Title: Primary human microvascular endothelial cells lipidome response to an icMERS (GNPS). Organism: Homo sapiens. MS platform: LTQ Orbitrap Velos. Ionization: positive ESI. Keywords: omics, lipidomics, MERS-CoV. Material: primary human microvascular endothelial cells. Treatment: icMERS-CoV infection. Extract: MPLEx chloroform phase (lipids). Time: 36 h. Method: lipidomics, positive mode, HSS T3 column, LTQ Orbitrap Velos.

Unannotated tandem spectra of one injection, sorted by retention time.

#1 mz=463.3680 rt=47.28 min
peak_mz	99.1175	141.1733	290.1819	291.1908	304.2055	305.1584	309.2944	351.2046	445.4974	446.4598
Height	0.236	0.291	0.312	0.343	0.284	0.306	0.241	0.466	1.000	0.285

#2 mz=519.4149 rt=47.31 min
peak_mz	123.0009	151.1540	407.3588	461.4696	463.2255	473.4827	474.5101	483.4734	501.5240	502.4944
Height	0.036	0.058	0.035	0.041	0.384	0.042	0.033	0.094	1.000	0.045

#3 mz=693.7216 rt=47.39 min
peak_mz	184.0683	185.1323	340.3745	354.3886	355.0027	569.5428	637.4824	658.6586	675.5796	676.7091
Height	0.383	0.069	0.211	1.000	0.028	0.027	0.034	0.029	0.085	0.062

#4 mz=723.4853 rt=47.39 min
peak_mz	95.0850	146.9818	184.0733	185.0771	186.0796	309.2780	433.4167	518.4929	540.4751	664.4670
Height	0.024	0.148	0.241	0.056	0.030	0.082	0.024	0.036	1.000	0.421

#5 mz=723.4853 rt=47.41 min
peak_mz	362.4155	363.2907	538.5785	540.5545	625.7115	664.5482	665.6353	704.6765	705.6436	706.6260
Height	0.033	0.027	0.021	0.056	0.023	1.000	0.053	0.022	0.120	0.054

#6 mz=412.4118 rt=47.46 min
peak_mz	123.1605	146.0596	167.1722	352.3863	359.4260	366.4026	377.3394	393.7058	394.4252	395.3986
Height	0.111	0.095	0.160	0.051	0.088	0.108	0.956	0.073	1.000	0.589

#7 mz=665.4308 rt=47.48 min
peak_mz	553.3237	591.4628	609.4319	647.5384	648.6365
Height	0.024	0.110	0.364	1.000	0.012

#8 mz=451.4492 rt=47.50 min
peak_mz	109.1165	111.0712	123.1324	125.0647	151.1792	165.1568	193.1450	415.4084	433.3910	434.4534
Height	0.106	0.080	0.107	0.107	0.192	0.102	0.129	0.186	1.000	0.092

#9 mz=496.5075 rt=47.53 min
peak_mz	228.1817	283.1858	436.4368	438.5135	439.3130	440.2719	451.4986	461.5049	478.5332	479.4406
Height	0.034	0.034	0.145	0.034	0.025	0.150	0.024	0.054	0.285	1.000

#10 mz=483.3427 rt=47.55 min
peak_mz	239.2998	329.2107	343.1451	382.3511	423.4012	427.2334	437.4597	464.5067	465.4843	466.4072
Height	0.056	0.165	0.114	0.069	0.082	0.164	0.048	0.298	0.478	1.000

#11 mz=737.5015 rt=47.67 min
peak_mz	155.0107	184.0735	199.1697	227.2009	228.2041	255.2322	256.2354	283.2632	284.2665	309.2779
Height	0.031	0.156	0.061	1.000	0.426	0.949	0.449	0.051	0.023	0.026

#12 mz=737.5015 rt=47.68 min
peak_mz	227.1666	228.2037	255.2548	256.2386	283.2487	475.3065	552.6243	596.6390	719.6456	720.6713
Height	0.950	0.185	1.000	0.271	0.108	0.057	0.125	0.070	0.110	0.050

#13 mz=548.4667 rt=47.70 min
peak_mz	210.1700	377.4054	457.4793	473.5026	490.5590	493.2059	502.5336	512.6772	530.5230	531.5677
Height	0.092	0.083	0.134	0.072	0.073	0.313	0.121	0.124	1.000	0.354

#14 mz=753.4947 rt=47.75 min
peak_mz	146.9819	184.0735	199.1333	309.2785	340.3226	548.4746	569.4538	570.4566	693.4501	694.4506
Height	1.000	0.875	0.199	0.436	0.217	0.332	0.568	0.981	0.255	0.697

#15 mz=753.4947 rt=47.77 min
peak_mz	340.3707	569.4968	570.6392	682.7327	693.4531	694.5237	695.5450	734.9146	735.6411	736.4221
Height	0.073	0.092	0.142	0.065	0.521	1.000	0.082	0.084	0.215	0.116

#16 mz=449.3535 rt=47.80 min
peak_mz	85.1177	99.0850	141.0964	142.1495	289.2213	290.1678	291.1628	308.2181	309.2875	431.4295
Height	0.355	0.279	0.898	0.726	0.326	0.917	1.000	0.232	0.310	0.715

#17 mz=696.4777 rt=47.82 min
peak_mz	480.2383	511.2604	527.2573	528.2584	536.3004	567.3245	584.3219	592.3637	640.3870	648.4274
Height	0.256	0.340	0.469	0.869	0.576	0.448	1.000	0.791	0.342	0.460

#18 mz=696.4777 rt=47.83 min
peak_mz	584.4065	622.4454	639.4811	640.4533	647.7511	648.5454	679.4868
Height	0.020	0.019	0.025	0.148	0.012	0.245	1.000

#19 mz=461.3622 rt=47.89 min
peak_mz	83.0680	85.1156	99.0897	141.1120	149.0015	155.1509	289.1077	303.1747	307.1704	321.1711
Height	0.085	0.359	0.403	0.792	0.080	0.522	1.000	0.645	0.364	0.223

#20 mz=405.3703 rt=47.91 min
peak_mz	123.1524	247.1599	279.2687	289.1385	293.2408	294.2496	347.3954	363.4088	387.4137	388.1945
Height	0.016	0.020	0.020	0.026	1.000	0.059	0.021	0.015	0.190	0.020

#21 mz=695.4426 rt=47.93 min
peak_mz	184.0736	185.0771	509.2496	527.2561	535.2979	583.3186	591.3608	639.3803	647.4218	695.4401
Height	0.472	0.178	0.120	0.566	0.183	1.000	0.333	0.608	0.245	0.158

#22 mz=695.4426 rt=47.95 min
peak_mz	355.3926	565.4747	583.3704	591.4500	621.4406	639.4402	647.5168	661.6749	677.5496	678.6812
Height	0.023	0.041	0.102	0.024	0.073	0.684	1.000	0.019	0.103	0.017

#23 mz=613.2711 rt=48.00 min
peak_mz	221.1737	239.1551	339.9781	593.7622	594.7336	596.1855
Height	0.017	0.398	0.206	0.021	0.046	1.000

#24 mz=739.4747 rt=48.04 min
peak_mz	184.1429	227.2730	228.2073	255.2595	256.2312	376.3315	679.5994	680.5442	721.0880	721.8339
Height	0.552	0.578	0.637	0.604	0.709	0.547	0.747	0.721	0.953	1.000

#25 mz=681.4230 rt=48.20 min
peak_mz	481.2126	495.2669	497.2729	512.2644	513.2324	535.2986	537.2769	569.2976	591.3609	593.3412
Height	0.270	0.225	0.210	0.460	1.000	0.283	0.578	0.668	0.330	0.220

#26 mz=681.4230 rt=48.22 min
peak_mz	341.3480	568.3343	569.3815	591.4595	623.8965	624.6837	625.4731	647.5446	663.7020	673.2148
Height	0.035	0.030	0.143	0.018	0.019	0.108	1.000	0.051	0.037	0.018

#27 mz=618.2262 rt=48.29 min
peak_mz	544.6864	558.5120	559.5758	560.5284	562.4465	581.5794	582.5093	599.5438	600.5770	601.5158
Height	0.106	0.166	0.138	0.181	0.094	0.123	0.148	1.000	0.978	0.162

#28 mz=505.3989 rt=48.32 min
peak_mz	379.2847	445.4650	447.4621	448.4403	449.3350	459.5225	486.4948	487.4710	488.4588	497.0860
Height	0.053	0.076	0.094	0.170	0.232	0.049	0.117	1.000	0.107	0.054

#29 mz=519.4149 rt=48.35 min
peak_mz	165.2022	459.3521	462.4306	463.3867	477.5201	483.4865	484.5466	501.4540	502.3767	503.0550
Height	0.034	0.039	0.058	0.156	0.049	0.069	0.036	1.000	0.141	0.035

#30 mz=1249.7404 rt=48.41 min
peak_mz	730.2640	884.6847	885.7528	1046.7484	1047.8142
Height	0.039	1.000	0.314	0.692	0.217

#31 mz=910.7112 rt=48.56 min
peak_mz	133.0856	184.0736	227.2014	255.2323	283.0190	283.2636	284.0227	311.2949	628.5405	650.5211
Height	0.052	0.054	0.070	0.227	1.000	0.180	0.151	0.170	0.097	0.116

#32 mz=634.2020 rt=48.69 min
peak_mz	227.2474	377.2803	465.2174	521.3700	574.6201	576.6851	578.4360	615.6838	616.6606	617.5287
Height	0.376	0.305	0.138	0.138	0.240	0.204	0.374	0.432	0.995	1.000

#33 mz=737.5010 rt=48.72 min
peak_mz	199.2412	281.1698	283.3262	552.6701	596.4971	678.6499	679.5941	718.7877	719.6572	720.6188
Height	0.438	0.374	0.850	1.000	0.669	0.503	0.390	0.486	0.726	0.374

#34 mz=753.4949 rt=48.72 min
peak_mz	146.9819	184.0735	185.0777	309.2766	547.4725	548.4765	569.4535	570.4578	693.4543	694.4532
Height	0.991	1.000	0.121	0.071	0.154	0.300	0.329	0.666	0.062	0.200

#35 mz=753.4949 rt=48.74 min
peak_mz	184.1062	569.6976	570.5651	627.6511	693.5601	694.5872	695.7128	718.3557	735.7084	736.5419
Height	0.096	0.135	0.169	0.048	0.757	1.000	0.034	0.034	0.133	0.056

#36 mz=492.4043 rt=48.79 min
peak_mz	289.1869	418.3802	432.2548	436.4819	437.2019	447.2672	456.2833	473.5448	474.4331	475.3800
Height	0.014	0.027	0.018	0.019	0.081	1.000	0.013	0.019	0.254	0.039

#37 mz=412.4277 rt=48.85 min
peak_mz	113.1365	268.3114	270.2654	300.3416	301.1888	310.3647	342.3382	370.3897	394.4862	395.4311
Height	0.019	0.024	0.025	0.054	0.105	0.026	0.050	0.030	1.000	0.263

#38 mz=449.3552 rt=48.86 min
peak_mz	85.1179	99.1074	141.1102	142.1560	289.0583	290.1595	291.1734	309.2923	391.4338	431.4075
Height	0.256	0.200	0.686	0.494	0.257	0.796	0.741	0.241	0.220	1.000

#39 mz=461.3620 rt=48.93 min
peak_mz	99.0979	113.1234	141.1159	149.0445	155.1365	289.0963	303.1978	307.1640	321.2061	443.4991
Height	0.430	0.117	0.716	0.100	0.632	1.000	0.842	0.331	0.303	0.063

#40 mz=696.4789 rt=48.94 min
peak_mz	221.1535	363.1723	364.1754	419.2339	420.2374	527.2551	528.2583	584.3213	592.3622	640.3837
Height	0.412	0.506	0.544	0.243	0.250	0.256	0.671	1.000	0.236	0.786

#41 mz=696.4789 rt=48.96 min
peak_mz	420.2335	476.3866	584.3458	622.3802	633.4556	639.5969	640.4201	648.4225	679.4116	680.1306
Height	0.020	0.027	0.036	0.024	0.041	0.059	0.301	0.268	1.000	0.023

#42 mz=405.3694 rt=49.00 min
peak_mz	251.3135	279.3386	293.2685	294.3614	321.3974	347.3404	349.3774	377.3942	387.3352	388.3638
Height	0.019	0.021	1.000	0.047	0.018	0.023	0.020	0.020	0.151	0.030

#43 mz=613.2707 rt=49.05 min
peak_mz	239.2167	327.2672	340.0092	511.5240	555.5438	556.5015	557.5753	594.7314	596.1617	596.8586
Height	0.382	0.151	0.220	0.015	0.016	0.019	0.043	0.125	1.000	0.013

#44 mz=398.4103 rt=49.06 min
peak_mz	118.0852	268.3052	296.3300	326.3788	338.3796	352.3942	354.3722	368.3896	370.4047	380.3890
Height	0.034	0.033	0.066	0.083	0.096	0.043	0.084	0.104	1.000	0.613

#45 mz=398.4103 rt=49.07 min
peak_mz	298.3594	299.1801	326.3734	338.4144	342.2949	368.3491	370.3828	371.3618	380.3927	381.3163
Height	0.061	0.184	0.073	0.134	0.105	0.150	0.715	0.083	1.000	0.246

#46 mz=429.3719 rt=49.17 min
peak_mz	173.0899	201.1361	219.2741	341.0701	342.0447	359.0211	359.9796	372.3952	411.4189
Height	0.029	0.215	0.017	1.000	0.161	0.170	0.027	0.011	0.042

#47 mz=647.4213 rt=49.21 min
peak_mz	379.3886	423.2638	479.2422	480.2735	535.3134	536.3735	587.6003	591.3821	592.4019	629.6198
Height	0.025	0.047	0.209	0.035	0.271	0.054	0.023	1.000	0.027	0.088

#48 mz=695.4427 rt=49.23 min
peak_mz	363.1620	419.2455	475.3045	565.3179	583.3579	621.4208	639.4478	647.4825	648.1805	677.5047
Height	0.045	0.125	0.165	0.026	0.125	0.059	1.000	0.713	0.022	0.074

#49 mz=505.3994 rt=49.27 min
peak_mz	392.3306	393.4142	447.3083	448.3729	449.2892	459.4391	469.4149	486.4958	487.4482	488.3588
Height	0.041	0.059	0.078	0.214	0.336	0.060	0.101	0.083	1.000	0.100

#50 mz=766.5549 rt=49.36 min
peak_mz	109.1011	124.9999	133.0867	184.0736	185.0770	549.3204	605.3738	623.3896	647.4268	661.4379
Height	0.044	0.036	0.051	1.000	0.056	0.041	0.148	0.047	0.126	0.137

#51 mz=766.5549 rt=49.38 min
peak_mz	375.2495	581.6042	625.5349	647.3138	679.4695	680.3942	708.7494	747.8763	748.6823	749.6359
Height	0.088	0.153	0.493	0.166	1.000	0.080	0.098	0.106	0.338	0.392

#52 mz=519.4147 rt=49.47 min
peak_mz	253.2528	265.2995	393.3309	435.2505	445.4637	462.6542	463.4990	473.5429	501.5402	502.5113
Height	0.034	0.033	0.047	0.034	0.029	0.049	0.121	0.081	1.000	0.084

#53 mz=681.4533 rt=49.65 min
peak_mz	553.3896	568.3913	569.3864	607.4822	608.5477	609.4723	623.5884	624.5661	625.4758	663.5247
Height	0.023	0.044	0.114	0.068	0.016	0.078	0.017	0.216	0.871	1.000

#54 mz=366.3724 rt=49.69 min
peak_mz	212.2500	226.1873	240.2540	254.2161	268.2444	296.3337	310.3453	348.3080	349.3584	366.3760
Height	0.116	0.168	0.191	0.229	0.236	0.217	0.262	0.138	0.087	1.000

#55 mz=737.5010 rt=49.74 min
peak_mz	184.1619	483.4072	547.5253	551.6598	552.5849	678.4887	679.5704	718.7994	719.6912	720.6886
Height	0.322	0.204	0.178	0.159	0.862	0.879	1.000	0.206	0.677	0.237

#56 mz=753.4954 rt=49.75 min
peak_mz	123.1155	125.0006	146.9820	184.0735	185.0756	451.8239	547.4774	648.4255	649.4299	729.4153
Height	0.043	0.088	0.258	1.000	0.108	0.046	0.048	0.091	0.437	0.038

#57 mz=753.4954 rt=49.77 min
peak_mz	184.0385	569.5005	570.5707	649.6059	680.5764	693.4836	694.5367	706.7535	707.5518	735.5997
Height	0.309	0.164	0.159	0.167	0.195	1.000	0.646	0.232	0.552	0.212

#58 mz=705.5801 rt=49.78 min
peak_mz	184.0247	185.0106	186.0278	686.6105	687.5803
Height	1.000	0.288	0.104	0.055	0.152

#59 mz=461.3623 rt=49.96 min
peak_mz	85.0874	99.0967	113.1447	141.0918	148.9974	155.1075	289.0757	303.1223	307.1726	321.1579
Height	0.395	0.409	0.080	0.744	0.141	0.638	1.000	0.738	0.354	0.285

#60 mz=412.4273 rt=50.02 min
peak_mz	141.1163	189.1460	270.3272	301.2192	352.4235	354.4040	356.3725	377.3543	394.4548	395.4342
Height	0.016	0.020	0.018	0.095	0.037	0.015	0.051	0.029	1.000	0.136

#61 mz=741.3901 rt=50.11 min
peak_mz	146.9818	155.0107	162.9558	184.0736	185.0772	211.0364	401.2413	557.4542	558.4577	682.4568
Height	0.058	0.066	0.136	1.000	0.109	0.043	0.018	0.023	0.061	0.180

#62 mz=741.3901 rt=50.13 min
peak_mz	184.1031	503.1948	558.5427	600.6838	678.3475	681.6437	682.5765	696.5150	723.0399	724.3188
Height	0.147	0.046	0.058	0.029	0.080	0.052	1.000	0.121	0.069	0.971

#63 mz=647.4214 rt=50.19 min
peak_mz	423.1726	479.2352	535.2979	591.3610	647.4230
Height	0.006	0.044	0.256	0.490	1.000

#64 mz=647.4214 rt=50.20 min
peak_mz	479.2905	535.3419	591.3857	592.0388	629.6237
Height	0.026	0.115	1.000	0.030	0.010

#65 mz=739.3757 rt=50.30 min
peak_mz	95.0851	97.1011	98.9839	155.0105	184.0735	185.0772	211.0371	265.2521	401.2445	648.4282
Height	0.044	0.024	0.031	0.201	1.000	0.086	0.114	0.042	0.031	0.059

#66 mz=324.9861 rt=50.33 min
peak_mz	309.9635	324.9868
Height	0.006	1.000

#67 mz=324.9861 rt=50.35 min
peak_mz	111.1221	137.1324	239.2672	265.1334	267.3065	268.9740	279.1360	280.1947	289.2559	307.1950
Height	0.071	0.070	0.087	0.145	0.245	0.187	0.150	0.177	0.252	1.000

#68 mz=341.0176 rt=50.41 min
peak_mz	109.1009	285.2776	324.9870	326.9660	341.0183
Height	0.006	0.008	0.113	0.007	1.000

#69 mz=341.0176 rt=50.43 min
peak_mz	85.1023	111.1470	219.2742	267.3365	284.1683	285.2509	299.2370	323.2670	325.0963	326.0509
Height	0.058	0.075	0.073	0.109	0.056	0.166	0.060	0.328	1.000	0.613

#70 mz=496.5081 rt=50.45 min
peak_mz	184.1622	422.4185	436.4060	438.7320	440.2745	441.2101	460.4784	461.4549	478.4950	479.4199
Height	0.059	0.059	0.091	0.077	0.272	0.080	0.090	0.054	1.000	0.987

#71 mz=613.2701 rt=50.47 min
peak_mz	239.2067	339.9922	368.3765	369.3747	452.4312	482.5239	557.3759	594.5817	595.6571	596.2973
Height	0.368	0.206	0.101	0.076	0.136	0.092	0.171	0.894	1.000	0.660

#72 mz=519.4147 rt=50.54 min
peak_mz	151.1942	209.2489	309.1970	445.4413	459.4619	461.5528	463.3389	473.5740	483.5439	501.5429
Height	0.040	0.032	0.036	0.032	0.048	0.057	0.096	0.043	0.102	1.000

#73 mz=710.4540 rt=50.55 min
peak_mz	125.0005	184.0735	185.0771	186.0779	187.0814	269.2503	309.2817	311.2948	325.2719	708.1544
Height	0.020	1.000	0.440	0.453	0.093	0.015	0.030	0.022	0.016	0.015

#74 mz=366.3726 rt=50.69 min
peak_mz	212.1896	226.2413	240.2716	254.2701	268.2528	282.2745	296.2928	324.3701	348.3189	349.3548
Height	0.512	0.708	0.806	0.959	0.824	0.828	1.000	0.302	0.444	0.287

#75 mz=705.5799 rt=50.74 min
peak_mz	104.1068	124.9998	184.0734	185.0771	186.0777
Height	0.013	0.022	1.000	0.271	0.118

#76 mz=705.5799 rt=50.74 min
peak_mz	184.0193	185.0485	186.0979	686.9072	687.6694
Height	1.000	0.246	0.092	0.016	0.125

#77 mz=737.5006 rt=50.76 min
peak_mz	114.8871	184.0733	185.0770	231.9094	384.4486	475.3669	512.9917	549.3174	605.3730	661.4379
Height	0.064	1.000	0.154	0.068	0.074	0.064	0.064	0.162	0.299	0.175

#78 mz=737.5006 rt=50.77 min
peak_mz	184.0483	551.6355	552.5543	661.5126	677.7124	679.5132	681.4776	718.8300	719.7535	720.6867
Height	0.149	0.037	0.365	0.053	0.033	1.000	0.050	0.065	0.157	0.054

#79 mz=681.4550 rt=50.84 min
peak_mz	494.2544	495.2577	497.2726	549.3125	550.3168	551.3194	553.3358	606.3798	607.3820	663.4453
Height	0.090	0.128	0.067	0.053	0.330	0.746	0.064	0.200	1.000	0.462

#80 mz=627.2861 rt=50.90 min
peak_mz	253.1936	269.1888	339.2741	341.2841	502.4595	570.4172	571.4444	608.5870	609.6711	610.2996
Height	0.077	0.060	0.117	1.000	0.046	0.047	0.047	0.062	0.166	0.123

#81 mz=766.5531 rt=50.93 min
peak_mz	184.0579	377.3754	581.6137	583.4208	625.5747	679.4717	707.5210	708.6058	748.6521	749.6137
Height	0.243	0.046	0.162	0.113	0.434	1.000	0.581	0.203	0.277	0.195

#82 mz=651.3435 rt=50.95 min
peak_mz	277.2545	295.2542	321.9855	371.1135	539.3588	593.6570	594.3871	595.3644	632.8235	634.1996
Height	0.099	0.790	0.392	0.022	0.031	0.043	0.100	0.402	0.061	1.000

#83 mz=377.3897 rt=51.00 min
peak_mz	376.2603	376.3451	376.4000	377.2626	377.3051	377.3892	377.4659
Height	0.106	0.007	0.007	0.088	0.007	1.000	0.006

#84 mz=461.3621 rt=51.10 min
peak_mz	99.1330	141.1079	149.0167	155.1640	195.1342	289.0559	303.0935	307.2034	321.2975	443.5197
Height	0.335	0.686	0.238	0.599	0.212	1.000	0.763	0.333	0.265	0.149

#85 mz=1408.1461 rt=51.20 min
peak_mz	686.5906	687.6481	703.6399	704.6252	705.6268	717.6990	718.6819	886.6432	887.6967	888.7051
Height	0.037	0.019	0.800	1.000	0.393	0.032	0.039	0.498	0.816	0.326

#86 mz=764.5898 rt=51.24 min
peak_mz	184.0321	355.3539	526.4363	577.6042	578.6495	579.6123	623.5687	704.8085	706.5931	746.8118
Height	0.340	0.033	0.048	0.062	0.113	1.000	0.557	0.030	0.457	0.074

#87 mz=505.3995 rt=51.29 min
peak_mz	95.0851	109.1011	111.1169	121.1008	123.1168	208.9885	288.2849	440.7196	458.4448	487.5040
Height	0.501	0.836	0.489	0.442	0.621	0.364	0.345	0.359	1.000	0.606

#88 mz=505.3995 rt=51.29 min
peak_mz	392.3699	432.4341	445.4363	447.4440	449.2710	469.4704	475.4216	486.5385	487.4630	488.5353
Height	0.068	0.059	0.058	0.127	0.100	0.096	0.348	0.080	1.000	0.228

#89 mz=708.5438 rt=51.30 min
peak_mz	124.9999	184.0735	185.0771	186.0779	708.5449
Height	0.014	1.000	0.241	0.101	0.023

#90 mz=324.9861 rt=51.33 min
peak_mz	309.9626	324.9866
Height	0.007	1.000

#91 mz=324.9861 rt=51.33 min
peak_mz	181.1227	255.2271	265.2762	267.2811	279.3065	280.2592	289.3076	293.2781	306.2035	307.3080
Height	0.086	0.178	0.182	0.166	0.163	0.216	0.190	0.133	0.153	1.000

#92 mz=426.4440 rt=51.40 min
peak_mz	272.2937	324.3622	336.3626	384.4174	396.4197	408.4200
Height	0.015	0.019	0.011	0.011	0.097	1.000

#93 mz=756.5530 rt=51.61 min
peak_mz	184.0107	460.4482	461.4025	572.5903	573.5303	695.7026	696.5708	697.5383	737.9742	738.7445
Height	1.000	0.019	0.010	0.022	0.016	0.023	0.166	0.151	0.015	0.023

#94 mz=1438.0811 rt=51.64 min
peak_mz	706.5684	707.5475	720.5990	732.5814	733.6311	746.5953	791.7444	889.6302	915.6135	1379.0032
Height	0.914	0.032	0.123	1.000	0.024	0.142	0.013	0.054	0.065	0.053

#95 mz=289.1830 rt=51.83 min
peak_mz	106.0643	107.1218	163.1661	191.1519	201.1110	205.2246	229.1994	233.2827	261.2479	271.1679
Height	0.148	0.130	0.153	0.126	0.148	0.213	0.178	0.132	0.147	1.000

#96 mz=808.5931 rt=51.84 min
peak_mz	125.0000	184.0736	185.0772	186.0779	227.2011	255.2325	283.2636	284.2672
Height	0.041	1.000	0.085	0.025	0.153	0.117	0.156	0.011

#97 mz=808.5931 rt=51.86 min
peak_mz	184.0397	185.0100	186.0314	227.1363	255.1990	283.2391	311.3084	749.6113	790.6685	791.6979
Height	1.000	0.094	0.022	0.258	0.264	0.407	0.019	0.011	0.022	0.023

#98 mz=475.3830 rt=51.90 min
peak_mz	99.0765	141.1420	155.1264	169.1738	289.0344	303.1234	307.1670	317.1041	419.2411	457.4243
Height	0.275	0.449	0.321	0.338	0.632	0.409	0.331	0.489	1.000	0.839

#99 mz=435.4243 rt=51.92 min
peak_mz	281.2710	295.2719	309.2626	323.2995	337.3381	351.3385	365.3607	379.2935	399.3940	417.4500
Height	0.107	0.116	0.140	0.106	0.119	0.174	0.096	0.119	0.114	1.000

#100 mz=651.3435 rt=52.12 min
peak_mz	277.2584	295.2664	295.9685	322.0003	371.1354	591.6227	595.4095	632.3834	633.5776	634.3849
Height	0.087	0.906	0.036	0.410	0.046	0.046	0.103	0.060	0.231	1.000
